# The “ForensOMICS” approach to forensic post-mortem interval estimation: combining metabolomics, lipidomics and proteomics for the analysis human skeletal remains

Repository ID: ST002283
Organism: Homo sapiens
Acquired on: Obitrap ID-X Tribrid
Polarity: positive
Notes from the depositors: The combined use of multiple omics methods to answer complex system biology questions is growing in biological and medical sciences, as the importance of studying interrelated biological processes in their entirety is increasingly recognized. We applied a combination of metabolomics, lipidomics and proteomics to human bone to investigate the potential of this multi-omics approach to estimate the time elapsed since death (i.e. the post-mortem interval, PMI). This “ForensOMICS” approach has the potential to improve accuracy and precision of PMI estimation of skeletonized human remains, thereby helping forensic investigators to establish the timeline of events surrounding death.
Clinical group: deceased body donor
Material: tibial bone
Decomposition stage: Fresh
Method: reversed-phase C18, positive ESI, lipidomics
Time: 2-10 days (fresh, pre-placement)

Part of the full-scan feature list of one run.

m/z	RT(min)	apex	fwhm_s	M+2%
901.6256	0.22	5.2e5	12	-
621.7710	0.22	5.0e5	5	-
815.0780	0.22	3.1e5	5	-
660.9868	0.25	3.6e5	3	-
761.5479	0.25	3.2e5	5	-
519.3779	0.25	3.0e5	6	-
887.6092	0.25	2.8e5	2	-
524.4167	0.25	2.8e5	15	-
923.6386	0.25	2.8e5	16	-
904.6933	0.57	5.0e5	15	-
1008.7408	0.57	3.7e5	8	-
964.7147	0.57	3.6e5	16	-
1081.8020	0.57	2.9e5	16	-
902.1273	0.61	4.4e5	11	-
876.6619	0.61	3.7e5	11	-
554.4633	0.62	5.9e5	11	-
583.4109	0.62	4.6e5	4	-
717.5221	0.62	3.7e5	6	-
1168.8509	0.62	3.6e5	9	-
905.6970	0.62	3.3e5	6	-
637.1158	0.62	3.1e5	9	-
924.1411	0.66	3.0e5	5	-
539.3849	0.67	3.5e5	8	-
682.9999	0.67	3.2e5	15	-
616.9604	0.69	3.3e5	5	-
510.4373	0.72	1.1e6	4	-
598.4897	0.72	5.6e5	3	-
992.7460	0.72	5.4e5	5	-
761.5476	0.72	4.2e5	2	-
660.9870	0.72	4.2e5	5	-
642.5160	0.72	4.0e5	3	-
1037.7756	0.72	3.9e5	4	-
549.0632	0.72	3.7e5	5	-
696.0122	0.72	3.6e5	2	-
844.5872	0.72	3.3e5	7	-
467.4147	0.72	3.2e5	4	-
922.6681	0.72	3.1e5	4	-
638.9738	0.72	3.1e5	4	-
1140.8187	0.72	3.0e5	16	-
651.4850	0.72	2.9e5	3	-
888.1116	0.72	2.8e5	8	-
821.5709	0.82	6.2e5	3	-
860.6671	0.82	5.6e5	13	-
948.7203	0.82	5.5e5	7	-
1036.7723	0.82	5.4e5	7	-
816.6415	0.82	5.1e5	12	-
598.4897	0.82	5.0e5	3	-
992.7464	0.82	4.9e5	3	-
1080.7987	0.82	4.9e5	4	23
673.4961	0.82	4.7e5	2	-
629.4692	0.82	4.7e5	6	-
844.0855	0.82	4.5e5	2	-
1168.8515	0.82	4.0e5	7	-
964.7150	0.82	3.7e5	6	-
880.6167	0.82	3.7e5	2	-
772.6150	0.82	3.6e5	9	-
1052.7671	0.82	3.6e5	6	-
642.5159	0.82	3.4e5	3	-
578.4143	0.82	3.4e5	4	-
1125.8268	0.82	3.3e5	3	-
423.3888	0.82	3.0e5	3	-
524.4530	0.82	2.9e5	4	-
585.4773	0.82	2.9e5	13	-
728.5895	0.82	2.8e5	2	-
598.4897	1.11	4.5e5	8	-
511.4405	1.13	3.3e5	9	-
510.4373	1.17	1.2e6	8	-
563.7380	1.17	4.9e5	4	-
480.3906	1.17	4.2e5	9	-
866.0984	1.17	3.7e5	8	-
480.4269	1.17	3.3e5	6	-
761.5480	1.17	3.1e5	12	-
880.6154	1.17	2.9e5	8	-
844.5871	1.17	2.7e5	12	-
902.1272	1.40	3.8e5	4	-
793.0649	1.40	3.0e5	4	-
597.7517	1.43	3.7e5	5	-
651.4562	1.43	2.9e5	5	-
625.7288	1.49	3.4e5	6	-
567.0274	1.50	8.4e5	6	-
582.0373	1.50	7.4e5	2	-
552.3524	1.50	6.0e5	9	-
819.5111	1.50	5.3e5	8	-
640.4044	1.50	4.0e5	5	-
863.5365	1.50	3.9e5	7	-
885.5494	1.50	3.7e5	4	-
626.3974	1.50	2.8e5	3	-
596.7127	1.51	5.5e5	4	-
523.6706	1.51	3.0e5	3	-
493.6512	1.52	5.8e5	6	-
797.4979	1.52	5.8e5	6	-
611.0538	1.52	5.0e5	7	-
842.0253	1.52	4.1e5	7	-
948.4751	1.52	3.8e5	6	-
753.4720	1.53	7.3e5	5	-
567.3621	1.53	5.0e5	9	-
864.0387	1.53	3.7e5	6	-
1011.4945	1.53	2.9e5	3	-
537.6770	1.54	7.1e5	8	-
775.4849	1.54	6.6e5	7	-
820.0120	1.54	3.7e5	7	-
626.0638	1.54	3.7e5	5	-
508.3262	1.55	1.1e6	5	-
709.4459	1.55	8.9e5	6	-
731.4589	1.55	8.1e5	7	-
797.9994	1.55	6.8e5	4	-
478.9759	1.55	6.3e5	5	-
596.3783	1.55	4.7e5	6	-
994.8855	1.55	3.1e5	5	-
694.4222	1.56	1.0e6	7	-
665.4198	1.56	1.0e6	7	-
523.0016	1.56	9.5e5	7	-
716.4356	1.56	8.9e5	6	-
621.3933	1.56	7.5e5	8	-
577.3673	1.56	6.4e5	6	-
947.4716	1.56	4.7e5	4	-
760.4622	1.56	4.5e5	6	-
841.5233	1.56	4.1e5	6	-
606.3699	1.57	1.5e6	5	-
672.4097	1.57	1.4e6	7	-
687.4326	1.57	1.3e6	6	-
628.8846	1.57	1.2e6	4	-
643.4066	1.57	1.1e6	6	-
540.3307	1.57	9.2e5	5	-
552.6867	1.57	8.5e5	6	-
493.9857	1.57	6.5e5	6	-
599.3800	1.57	6.5e5	6	-
794.9182	1.57	6.1e5	4	-
489.3160	1.57	5.6e5	8	-
782.4741	1.57	5.6e5	3	-
630.3475	1.57	5.6e5	6	-
1080.7980	1.57	5.0e5	3	-
714.3594	1.57	4.3e5	8	-
847.9278	1.57	3.6e5	3	-
919.4660	1.57	3.0e5	3	-
937.9812	1.57	3.0e5	4	-
650.3961	1.59	1.6e6	6	-
562.3433	1.59	1.0e6	6	-
738.4484	1.59	6.7e5	7	-
793.4218	1.59	5.7e5	4	-
533.3416	1.59	5.6e5	9	-
467.3020	1.59	4.6e5	6	-
496.3040	1.59	4.1e5	4	-
538.3458	1.59	4.0e5	7	-
881.4506	1.59	3.8e5	6	-
644.3449	1.59	3.5e5	5	-
852.9412	1.59	3.3e5	5	-
628.3832	1.60	1.6e6	6	-
606.8719	1.60	9.5e5	6	-
694.9242	1.60	7.3e5	6	-
511.3279	1.60	6.3e5	5	-
659.3521	1.60	6.3e5	7	-
555.3542	1.60	5.5e5	4	-
523.3364	1.60	5.1e5	7	-
847.4336	1.60	4.8e5	8	-
926.4762	1.60	4.6e5	3	-
974.4933	1.60	3.1e5	6	-
736.4337	1.61	1.5e6	2	-
584.3568	1.61	1.5e6	5	-
648.3810	1.61	1.3e6	5	-
692.4076	1.61	1.2e6	5	-
784.4898	1.61	1.1e6	4	-
828.5164	1.61	1.0e6	5	-
780.4589	1.61	9.3e5	3	-
693.3745	1.61	6.8e5	4	-
508.6610	1.61	6.7e5	7	-
578.0786	1.61	6.7e5	5	-
628.4643	1.61	6.3e5	3	-
1124.8249	1.61	6.2e5	6	-
445.2892	1.61	5.9e5	6	-
862.4398	1.61	5.5e5	3	-
518.3176	1.61	5.2e5	8	-
423.2759	1.61	5.1e5	8	-
860.4655	1.61	4.8e5	5	-
677.3268	1.61	4.6e5	3	-
750.3807	1.61	4.6e5	5	-
649.3325	1.61	4.4e5	5	-
747.8928	1.61	4.2e5	4	-
833.4208	1.61	3.9e5	7	-
906.4748	1.61	3.5e5	3	-
880.1155	1.61	3.4e5	3	-
1140.8198	1.61	3.0e5	8	-
694.3513	1.61	2.9e5	6	-
964.7154	1.61	2.8e5	11	-
623.3502	1.61	2.8e5	7	-
490.2863	1.61	2.8e5	3	-
623.3165	1.62	5.0e5	5	-
1168.8501	1.62	4.6e5	10	-
637.3320	1.62	4.2e5	2	-
722.3846	1.63	5.2e5	5	-
467.2258	1.63	4.9e5	3	-
609.3392	1.63	4.9e5	5	-
663.3447	1.63	4.7e5	7	-
720.3689	1.63	4.4e5	8	-
679.3438	1.63	4.3e5	4	-
664.3406	1.63	3.9e5	6	-
579.3262	1.63	3.7e5	4	-
635.3159	1.63	3.6e5	7	-
694.3873	1.63	3.4e5	6	-
682.3889	1.63	3.2e5	5	-
